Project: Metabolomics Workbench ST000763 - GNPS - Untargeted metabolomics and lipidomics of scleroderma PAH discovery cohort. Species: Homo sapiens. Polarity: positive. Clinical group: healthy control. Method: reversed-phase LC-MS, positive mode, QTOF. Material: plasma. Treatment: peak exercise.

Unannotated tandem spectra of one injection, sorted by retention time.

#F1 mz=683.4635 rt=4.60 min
mz	Rel. Int. (%)
336.1839	3
454.1225	3
455.1251	3
510.1869	10
511.1900	15
566.2496	6
567.2540	15
621.3032	3
622.3120	15
623.3156	100

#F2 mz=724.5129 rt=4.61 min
mz	Rel. Int. (%)
100.1135	7
102.1279	31
103.1316	10
184.0744	8
510.1825	5
622.3080	16
623.3164	63
667.1945	7
683.2305	100
724.5081	60

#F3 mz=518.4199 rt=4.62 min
mz	Rel. Int. (%)
100.1142	100
102.0932	12
483.3616	54
518.4227	95

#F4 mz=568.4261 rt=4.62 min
mz	Rel. Int. (%)
145.1009	5
147.1137	6
338.2619	8
430.3294	9
469.3664	5
476.3574	10
511.1866	8
512.1744	6
512.2004	20
568.4281	100

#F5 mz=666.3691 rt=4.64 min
mz	Rel. Int. (%)
223.0518	2
271.2043	2
279.1139	2
335.1768	2
433.1522	3
453.1205	3
509.1830	13
565.2442	9
621.3083	100
666.3660	88

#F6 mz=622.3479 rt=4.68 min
mz	Rel. Int. (%)
223.0521	20
279.1152	16
280.1186	15
336.1819	16
453.1237	16
454.1259	35
509.1850	39
510.1890	100
565.2477	12
566.2513	72

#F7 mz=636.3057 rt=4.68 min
mz	Rel. Int. (%)
453.1298	10
509.1740	70
510.1805	48
510.2044	16
565.2421	17
565.2627	14
621.2995	100
622.2866	18
622.3147	18
622.3429	18

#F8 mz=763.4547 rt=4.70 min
mz	Rel. Int. (%)
142.1345	2
143.1182	12
143.1547	100
386.3485	2
386.3640	1
643.2902	3
703.2971	17
721.3071	2
722.2498	1
763.4539	45

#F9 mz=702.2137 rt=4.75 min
mz	Rel. Int. (%)
223.0640	12
266.9990	11
281.0516	17
341.0183	27
355.0697	57
371.1014	52
429.0886	38
445.1196	38
667.1746	12
702.2129	100

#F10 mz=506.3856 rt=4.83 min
mz	Rel. Int. (%)
70.0667	1
88.0767	34
88.1133	100
100.1126	2
116.1082	2
377.0887	3
433.1503	1
471.2311	1
489.2166	2

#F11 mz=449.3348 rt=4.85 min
mz	Rel. Int. (%)
59.0627	55
127.0848	1
142.0217	2
235.1236	1
238.9601	2
350.3276	2
350.3414	12
366.2151	5
389.0081	3
449.3350	100

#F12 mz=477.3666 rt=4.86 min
mz	Rel. Int. (%)
59.0625	42
223.0527	9
271.2088	13
279.1198	31
335.1744	30
361.0991	19
394.2102	7
417.1565	60
460.2677	9
477.3703	100

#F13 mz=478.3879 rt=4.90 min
mz	Rel. Int. (%)
59.0659	1
88.0771	23
88.1134	92
89.0652	1
100.1132	1
149.0219	2
279.2134	2
418.1657	1
461.2203	2
478.3819	100

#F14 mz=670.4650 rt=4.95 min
mz	Rel. Int. (%)
100.1196	7
119.0856	8
135.0839	4
385.2992	20
501.3529	7
533.4927	9
625.3995	23
653.4318	4
653.4555	20
670.4731	100

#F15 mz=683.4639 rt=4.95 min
mz	Rel. Int. (%)
545.2758	5
567.2578	6
622.3155	6
623.3106	32
623.3351	12
623.4281	12
623.4488	18
665.4719	4
666.3533	4
683.4614	100

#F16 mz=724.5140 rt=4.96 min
mz	Rel. Int. (%)
100.1142	4
102.1298	2
103.0884	1
184.0724	1
541.3914	2
625.4099	9
683.2205	12
683.2565	5
707.4366	2
724.5154	100

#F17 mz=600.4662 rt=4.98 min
mz	Rel. Int. (%)
133.0852	4
177.1180	3
341.2772	2
355.2855	2
386.3331	2
415.2477	18
415.2653	6
583.3345	5
583.4469	10
600.4609	100

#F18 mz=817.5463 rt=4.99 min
mz	Rel. Int. (%)
179.1068	9
219.1745	28
364.1874	6
470.2285	14
526.2904	13
632.3341	15
688.3964	52
744.4608	24
800.5228	15
817.5456	100

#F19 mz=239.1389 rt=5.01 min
mz	Rel. Int. (%)
84.0833	7
105.0361	16
110.0270	22
127.0520	7
138.0259	7
155.0464	33
163.0770	13
170.0796	15
197.0907	30
239.1414	100

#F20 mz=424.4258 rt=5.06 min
mz	Rel. Int. (%)
59.0647	55
167.0343	14
208.1673	41
226.1852	16
239.1468	57
325.2837	100
325.3119	15
371.3673	16
407.3370	17
424.4242	50

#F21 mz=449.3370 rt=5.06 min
mz	Rel. Int. (%)
59.0634	46
84.0799	2
350.3361	2
366.1898	6
366.2282	2
449.3409	100

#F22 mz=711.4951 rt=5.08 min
mz	Rel. Int. (%)
59.0647	4
100.1137	2
184.0736	3
195.1144	2
439.3776	3
711.5031	100

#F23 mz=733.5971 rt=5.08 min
mz	Rel. Int. (%)
184.0728	31
414.3029	2
675.5428	100
733.5949	22

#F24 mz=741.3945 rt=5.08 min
mz	Rel. Int. (%)
59.0626	96
184.0777	31
444.3887	8
622.4697	29
681.4123	100
681.5574	85
682.4756	20

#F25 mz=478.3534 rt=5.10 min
mz	Rel. Int. (%)
88.0776	34
88.1124	100
149.0187	6
297.1229	9
336.1912	11
362.0993	7
417.1590	10
418.1574	18
433.3219	8
478.3535	48

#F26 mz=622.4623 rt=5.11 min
mz	Rel. Int. (%)
271.2398	6
289.2544	8
381.3138	5
399.3264	100
417.3352	13
510.1858	14
566.2515	16
605.3126	14
605.4221	21
622.4659	93

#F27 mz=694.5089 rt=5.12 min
mz	Rel. Int. (%)
74.0985	4
474.4857	3
492.4745	7
579.5342	100

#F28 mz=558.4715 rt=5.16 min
mz	Rel. Int. (%)
88.0772	39
88.1132	100
100.1162	5
355.2859	7
379.2880	3
383.3362	5
458.4180	7
515.3526	6
517.3448	10
541.4419	3

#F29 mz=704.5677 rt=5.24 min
mz	Rel. Int. (%)
124.9997	1
184.0728	25
185.0756	10
186.0772	9
187.0811	1
686.5527	1
701.5526	1
704.5666	100

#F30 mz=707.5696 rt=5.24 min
mz	Rel. Int. (%)
184.0754	1
219.1799	1
494.4821	1
494.5040	1
500.4772	2
518.4926	2
524.5023	17
639.2988	1
648.4914	32
707.5668	100

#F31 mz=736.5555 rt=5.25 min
mz	Rel. Int. (%)
100.1153	2
125.0015	2
184.0715	21
581.2681	1
621.3548	1
676.3493	3
677.4509	1
678.5082	100
736.5516	59

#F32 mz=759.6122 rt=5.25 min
mz	Rel. Int. (%)
184.0733	26
701.5583	100

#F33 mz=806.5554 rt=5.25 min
mz	Rel. Int. (%)
184.0733	14
537.3527	2
550.3507	3
606.4097	2
621.4233	3
650.4400	6
661.4700	15
724.5461	10
748.5474	7
806.5567	100

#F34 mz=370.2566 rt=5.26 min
mz	Rel. Int. (%)
100.1121	4
118.9194	14
136.9337	4
162.9489	30
173.1362	6
222.0229	8
262.2619	11
361.2485	6
361.2655	9
370.2553	100

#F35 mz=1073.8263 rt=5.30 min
mz	Rel. Int. (%)
104.1125	1
540.4791	4
622.3517	3
664.4719	16
723.5363	100
724.5184	4
724.5312	4
724.5430	4
724.5782	2
1038.7217	2

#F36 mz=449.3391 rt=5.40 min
mz	Rel. Int. (%)
59.0623	61
149.0262	6
150.0281	7
350.3410	9
366.1793	9
414.2982	6
449.3415	100

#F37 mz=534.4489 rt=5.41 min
mz	Rel. Int. (%)
88.0771	73
88.1137	100
363.1780	31
397.0619	16
439.1332	43
457.1476	18
475.2871	12
517.3317	19
517.3524	13
517.4150	19

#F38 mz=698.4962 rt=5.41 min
mz	Rel. Int. (%)
100.1132	5
119.0844	19
239.2378	3
653.4947	10
698.5040	100

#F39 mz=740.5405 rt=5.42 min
mz	Rel. Int. (%)
100.1103	66
184.0736	22
528.4913	27
641.5118	18
652.4543	100
652.4724	27
680.4302	43
681.4651	73
711.5337	98
711.5481	37

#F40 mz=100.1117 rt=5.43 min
mz	Rel. Int. (%)
53.0420	5
55.0576	100
83.0879	77
100.1143	73

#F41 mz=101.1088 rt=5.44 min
mz	Rel. Int. (%)
53.0381	1
55.0574	11
56.0603	21
59.0628	21
60.0485	3
83.0877	3
84.0903	25
101.1102	100

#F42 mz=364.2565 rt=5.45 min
mz	Rel. Int. (%)
162.9445	24
199.9776	4
221.1311	4
250.2535	8
281.1567	9
355.2499	19
364.2586	100

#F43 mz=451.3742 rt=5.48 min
mz	Rel. Int. (%)
57.0760	7
59.0613	13
84.0846	6
100.1163	8
165.0839	6
335.2579	6
352.3647	22
368.2084	9
409.3317	27
451.3749	100

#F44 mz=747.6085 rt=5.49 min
mz	Rel. Int. (%)
86.0994	1
184.0732	43
491.3481	1
558.4872	1
689.5577	41
694.4565	1
729.5778	4
741.5429	2
742.5607	1
747.6027	100

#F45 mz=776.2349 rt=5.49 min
mz	Rel. Int. (%)
355.0693	34
371.1031	29
429.0857	13
445.1169	20
503.1077	17
593.4498	24
593.4655	13
717.4500	33
741.1940	21
776.2313	100

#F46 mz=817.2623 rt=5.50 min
mz	Rel. Int. (%)
179.1107	19
219.1695	24
632.3141	45
730.5100	61
730.5710	29
786.0213	27
800.4869	27
800.5349	27
800.5648	20
817.2540	100

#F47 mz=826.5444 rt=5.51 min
mz	Rel. Int. (%)
146.9813	1
184.0735	3
558.4838	1
621.4875	1
643.4724	14
741.5503	2
752.5242	1
767.4675	14
808.5837	8
826.5369	100

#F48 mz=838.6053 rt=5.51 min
mz	Rel. Int. (%)
184.0735	11
570.4583	1
694.4523	4
753.5258	13
755.5543	1
780.5541	100
807.5225	2
838.5958	17

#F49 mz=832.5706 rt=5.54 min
mz	Rel. Int. (%)
184.0736	12
563.3516	2
575.3105	2
607.4087	2
618.5076	13
647.4548	5
687.4805	7
731.5314	5
774.5615	5
832.5775	100

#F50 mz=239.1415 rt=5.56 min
mz	Rel. Int. (%)
105.0329	6
110.0280	6
127.0509	15
152.0666	10
155.0455	18
163.0714	11
170.0810	7
197.0892	20
197.1006	8
239.1427	100

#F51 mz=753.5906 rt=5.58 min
mz	Rel. Int. (%)
146.9811	12
184.0729	16
548.4777	18
569.4505	13
570.4564	80
693.4470	8
694.4431	100

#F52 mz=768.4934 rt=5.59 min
mz	Rel. Int. (%)
184.0726	28
310.3085	2
547.4737	4
668.4459	1
708.4576	2
709.4218	21
709.5024	3
723.5433	2
766.0755	2
768.5020	100

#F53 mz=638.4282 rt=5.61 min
mz	Rel. Int. (%)
88.0746	2
88.1128	14
279.1119	3
335.1772	4
453.1202	5
509.1875	18
509.2160	2
565.2491	13
621.3109	100
638.4244	57

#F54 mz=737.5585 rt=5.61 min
mz	Rel. Int. (%)
184.0725	1
554.4916	12
678.4783	20
735.2004	1
737.5511	100

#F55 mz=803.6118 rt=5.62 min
mz	Rel. Int. (%)
203.1434	2
204.1452	2
219.1742	100
220.1775	88
221.1807	29
620.4714	3
730.4689	6
744.4641	4
785.5244	1
786.5306	41

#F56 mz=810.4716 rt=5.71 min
mz	Rel. Int. (%)
100.1129	11
184.0742	3
542.4857	1
625.5169	5
627.4819	1
645.4373	1
666.4820	2
725.5590	7
751.4752	1
810.4742	100

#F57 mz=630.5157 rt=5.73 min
mz	Rel. Int. (%)
100.1119	8
383.3305	13
441.3235	24
469.3556	25
521.4819	17
521.5104	11
531.4131	100
531.4346	9
595.5021	12
630.5193	60

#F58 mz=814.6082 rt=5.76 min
mz	Rel. Int. (%)
184.0733	13
756.5530	100
814.6052	20

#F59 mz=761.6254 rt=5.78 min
mz	Rel. Int. (%)
184.0734	25
703.5750	100
761.6205	16

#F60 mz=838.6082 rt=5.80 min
mz	Rel. Int. (%)
184.0735	13
780.5530	100
838.6014	19

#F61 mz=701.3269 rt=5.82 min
mz	Rel. Int. (%)
184.0737	100
683.5670	25

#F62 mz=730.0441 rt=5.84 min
mz	Rel. Int. (%)
86.0986	2
184.0733	100
360.9782	2
470.2920	5
502.4987	14
520.5078	6
546.4713	7
679.4164	2
711.5825	5
728.1887	3

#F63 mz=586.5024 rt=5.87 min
mz	Rel. Int. (%)
88.0766	40
88.1138	100
120.0198	1
184.0699	3
299.2602	2
383.3203	5
397.2977	1
527.3531	3
551.4505	2
569.4216	6

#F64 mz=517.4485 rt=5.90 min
mz	Rel. Int. (%)
57.0729	4
127.1118	8
128.1146	4
299.2229	4
300.2273	5
327.2536	30
328.2568	57
355.2854	38
356.2885	100
384.3179	9

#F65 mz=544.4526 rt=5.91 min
mz	Rel. Int. (%)
156.1432	28
184.0676	72
184.0794	10
255.0312	36
355.2877	57
361.2766	58
509.3327	100
509.3545	51

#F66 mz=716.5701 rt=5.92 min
mz	Rel. Int. (%)
184.0732	51
252.2693	7
264.2686	26
506.4959	9
518.4928	38
520.5089	5
536.5065	40
574.4926	5
575.4940	28
698.5565	100

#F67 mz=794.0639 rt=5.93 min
mz	Rel. Int. (%)
184.0732	84
370.3564	13
371.3640	14
610.5141	37
706.5240	17
745.4620	13
773.2068	15
775.5627	17
782.5730	19
794.0521	100

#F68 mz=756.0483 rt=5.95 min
mz	Rel. Int. (%)
125.0002	2
184.0733	99
483.2902	4
502.3304	2
528.5138	5
546.5251	5
723.4363	2
726.5214	3
754.1262	2
756.0491	100

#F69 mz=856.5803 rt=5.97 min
mz	Rel. Int. (%)
184.0733	13
673.5166	1
697.4037	1
711.4778	5
757.5541	1
769.4684	6
797.4882	1
797.5120	1
810.5543	1
856.5825	100

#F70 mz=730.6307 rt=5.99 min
mz	Rel. Int. (%)
86.0981	1
125.0003	3
184.0736	100
185.0769	28
712.5844	8
728.2625	3

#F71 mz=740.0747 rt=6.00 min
mz	Rel. Int. (%)
184.0738	14
544.5075	15
556.5106	25
599.5086	100
666.4802	33
669.5067	17
680.4909	46
725.5457	15
727.5830	36
728.5699	31

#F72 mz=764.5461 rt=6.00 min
mz	Rel. Int. (%)
184.0732	16
337.2731	1
339.2902	2
579.5333	1
579.5604	1
623.5037	34
705.5795	1
706.5388	4
706.5974	3
764.5541	100

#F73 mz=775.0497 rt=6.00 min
mz	Rel. Int. (%)
184.0704	4
546.5240	1
550.3052	2
646.9355	4
646.9597	1
684.4758	1
716.5594	3
745.5720	1
772.5714	2
775.0510	100

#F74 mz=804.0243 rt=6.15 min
mz	Rel. Int. (%)
184.0732	48
599.5073	11
621.4846	90
745.4752	100
758.5674	41
782.5587	39
782.5894	12
783.5729	47
784.5665	10
784.5979	7

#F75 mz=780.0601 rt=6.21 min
mz	Rel. Int. (%)
184.0729	58
185.0767	6
575.5001	4
575.5221	3
597.4811	28
721.4793	44
758.5705	75
759.5737	100
760.5755	43
761.5870	3

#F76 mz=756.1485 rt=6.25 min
mz	Rel. Int. (%)
184.0732	100
185.0752	13
567.2360	6
567.2604	8
567.2696	6
595.2833	3
595.3109	3

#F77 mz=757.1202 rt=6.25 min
mz	Rel. Int. (%)
125.0043	5
184.0725	100
185.0748	1
355.2803	12
567.2579	1
568.2424	11
575.4863	4
575.5084	3
596.2979	1
755.5454	1

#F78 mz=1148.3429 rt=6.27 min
mz	Rel. Int. (%)
184.0740	7
597.4915	5
721.4738	9
758.4792	2
758.5685	72
759.5657	11
772.6197	2
780.5517	100
781.5469	9
1148.3354	32

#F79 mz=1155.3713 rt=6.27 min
mz	Rel. Int. (%)
184.0726	11
758.5693	100
759.5691	88
760.5641	19
780.5604	4
782.5791	4
784.5901	7
785.6025	2
809.6000	1
830.5931	1

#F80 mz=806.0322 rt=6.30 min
mz	Rel. Int. (%)
184.0737	82
185.0788	8
622.4811	4
623.4995	20
747.4887	27
747.5682	8
784.5822	85
785.5853	100
786.5884	31
806.0441	9

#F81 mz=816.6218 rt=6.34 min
mz	Rel. Int. (%)
184.0740	20
576.5049	1
675.5353	4
717.5308	1
758.5678	100

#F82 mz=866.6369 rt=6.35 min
mz	Rel. Int. (%)
184.0736	11
808.5809	100
866.6348	17

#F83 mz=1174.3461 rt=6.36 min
mz	Rel. Int. (%)
184.0752	12
758.5621	31
759.5634	10
780.5468	60
782.5560	8
784.5855	99
785.6035	8
806.5670	73
807.5670	9
1174.3396	100

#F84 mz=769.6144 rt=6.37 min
mz	Rel. Int. (%)
184.0733	4
579.5325	12
580.5378	100
627.5264	1
628.5295	3
752.5461	8

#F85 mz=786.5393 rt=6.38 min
mz	Rel. Int. (%)
125.0005	4
184.0734	100
185.0766	42
186.0782	17
784.0750	6

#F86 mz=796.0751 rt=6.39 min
mz	Rel. Int. (%)
184.0728	73
185.0756	3
623.4992	18
624.5019	9
747.4932	16
748.4946	15
784.5830	100
785.5820	93
790.5723	4
796.0756	22

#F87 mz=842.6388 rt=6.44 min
mz	Rel. Int. (%)
184.0733	13
784.5831	100
842.6342	21

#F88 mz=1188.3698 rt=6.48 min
mz	Rel. Int. (%)
766.5724	100
767.5671	62
784.5768	76
785.5776	32
806.5845	28
807.5656	41
808.5915	71
810.5927	57
818.5637	33
832.5822	41

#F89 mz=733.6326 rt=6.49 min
mz	Rel. Int. (%)
124.9991	3
184.0728	100
185.0760	34
186.0771	14
715.6019	6
731.2731	1

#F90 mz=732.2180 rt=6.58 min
mz	Rel. Int. (%)
86.0980	2
124.9994	2
166.0627	2
184.0728	100
185.0737	4
590.5287	2
714.5721	3

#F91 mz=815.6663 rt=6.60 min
mz	Rel. Int. (%)
184.0731	24
185.0766	2
186.0747	1
631.5042	1
632.5106	2
756.5023	11
757.6171	7
797.6295	1
797.6558	2
815.6550	100

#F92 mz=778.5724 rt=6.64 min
mz	Rel. Int. (%)
184.0720	9
392.2767	2
478.3167	3
593.5438	2
609.5178	3
609.5444	2
637.5473	28
760.5809	19
761.5885	6
778.5675	100

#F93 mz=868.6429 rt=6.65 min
mz	Rel. Int. (%)
184.0723	19
627.5256	7
628.5424	2
683.5816	3
768.5610	4
785.5609	3
785.5959	5
794.6340	4
810.5929	100
868.6332	30

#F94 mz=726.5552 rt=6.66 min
mz	Rel. Int. (%)
361.2728	16
362.2771	32
363.2794	24
364.2618	13
365.2639	19
366.2672	8
485.2866	3
584.5119	3
585.5225	100
708.5261	3

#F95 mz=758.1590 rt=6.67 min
mz	Rel. Int. (%)
86.0980	1
125.0002	2
184.0731	100
185.0767	2
739.6074	2

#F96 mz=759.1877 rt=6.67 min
mz	Rel. Int. (%)
86.0973	2
124.9989	3
184.0732	100
185.0762	11
741.6183	1

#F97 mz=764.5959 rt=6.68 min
mz	Rel. Int. (%)
184.0730	11
185.0761	5
186.0772	5
187.0807	1
579.5326	16
764.5934	100

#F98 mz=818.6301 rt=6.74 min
mz	Rel. Int. (%)
184.0733	43
759.5211	1
760.5842	100

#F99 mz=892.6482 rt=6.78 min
mz	Rel. Int. (%)
184.0730	17
506.3489	7
526.3246	12
588.3678	12
652.5370	25
793.5458	10
793.5784	10
810.5754	19
832.5720	15
834.5962	100

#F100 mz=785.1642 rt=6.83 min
mz	Rel. Int. (%)
86.0986	6
125.0017	5
184.0743	100
185.0765	13
760.5827	9
761.5912	14
782.5426	2
783.5715	6
